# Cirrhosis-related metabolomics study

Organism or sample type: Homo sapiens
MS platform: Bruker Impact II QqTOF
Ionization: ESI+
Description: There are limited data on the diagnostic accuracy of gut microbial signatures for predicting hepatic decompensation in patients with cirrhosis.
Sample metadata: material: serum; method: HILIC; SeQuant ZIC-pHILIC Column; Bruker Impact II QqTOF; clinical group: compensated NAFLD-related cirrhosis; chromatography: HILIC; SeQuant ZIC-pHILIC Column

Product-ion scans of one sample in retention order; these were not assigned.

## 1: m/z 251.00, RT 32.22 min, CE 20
strong (>30%): 250.99 241.99 223.98 196.97

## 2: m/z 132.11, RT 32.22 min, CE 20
strong (>30%): 86.10

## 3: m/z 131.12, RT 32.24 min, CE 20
strong (>30%): 131.12 86.10
medium (5-30%): 89.07

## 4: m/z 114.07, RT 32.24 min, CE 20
strong (>30%): 114.07 70.07

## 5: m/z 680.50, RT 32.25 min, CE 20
strong (>30%): 664.47 663.46
medium (5-30%): 665.47 607.40

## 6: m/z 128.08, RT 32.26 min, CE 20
strong (>30%): 93.06

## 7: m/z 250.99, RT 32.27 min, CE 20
strong (>30%): 250.99 241.99 223.98 196.97

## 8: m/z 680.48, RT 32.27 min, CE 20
strong (>30%): 664.47 663.46
medium (5-30%): 665.47 607.40

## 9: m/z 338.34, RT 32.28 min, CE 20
strong (>30%): 338.35 90.06

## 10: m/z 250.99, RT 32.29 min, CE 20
strong (>30%): 250.99 241.99 223.98 196.97

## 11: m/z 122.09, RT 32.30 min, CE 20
strong (>30%): 122.10

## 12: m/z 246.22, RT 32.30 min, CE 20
strong (>30%): 246.21

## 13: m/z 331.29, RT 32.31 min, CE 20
strong (>30%): 91.06

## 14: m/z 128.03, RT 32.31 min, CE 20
strong (>30%): 93.06

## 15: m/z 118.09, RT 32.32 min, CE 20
strong (>30%): 72.08
medium (5-30%): 70.07

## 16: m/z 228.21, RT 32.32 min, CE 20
strong (>30%): 109.11 95.09 81.07 69.07 67.06

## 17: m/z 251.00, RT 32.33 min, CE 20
strong (>30%): 250.99 241.99 223.98 196.97

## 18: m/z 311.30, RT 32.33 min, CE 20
strong (>30%): 311.21 91.06
medium (5-30%): 297.29 149.03 81.07

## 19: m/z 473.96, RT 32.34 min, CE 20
strong (>30%): 473.97 464.97

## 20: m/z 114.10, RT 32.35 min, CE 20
strong (>30%): 114.07 70.07

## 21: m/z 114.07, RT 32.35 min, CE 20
strong (>30%): 114.07 70.07

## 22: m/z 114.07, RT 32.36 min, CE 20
strong (>30%): 114.07 70.07

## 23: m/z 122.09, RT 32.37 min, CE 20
strong (>30%): 122.10

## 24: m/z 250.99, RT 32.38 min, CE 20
strong (>30%): 250.99 241.99 223.98 196.97

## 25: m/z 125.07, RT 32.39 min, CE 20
strong (>30%): 125.08 93.06

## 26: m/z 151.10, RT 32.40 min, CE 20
strong (>30%): 150.10

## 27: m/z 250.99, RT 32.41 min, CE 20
strong (>30%): 251.00 241.99 223.98 196.97

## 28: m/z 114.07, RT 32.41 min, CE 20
strong (>30%): 114.07 70.07

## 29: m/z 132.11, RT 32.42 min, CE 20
strong (>30%): 86.10

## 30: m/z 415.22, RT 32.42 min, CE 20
strong (>30%): 119.09
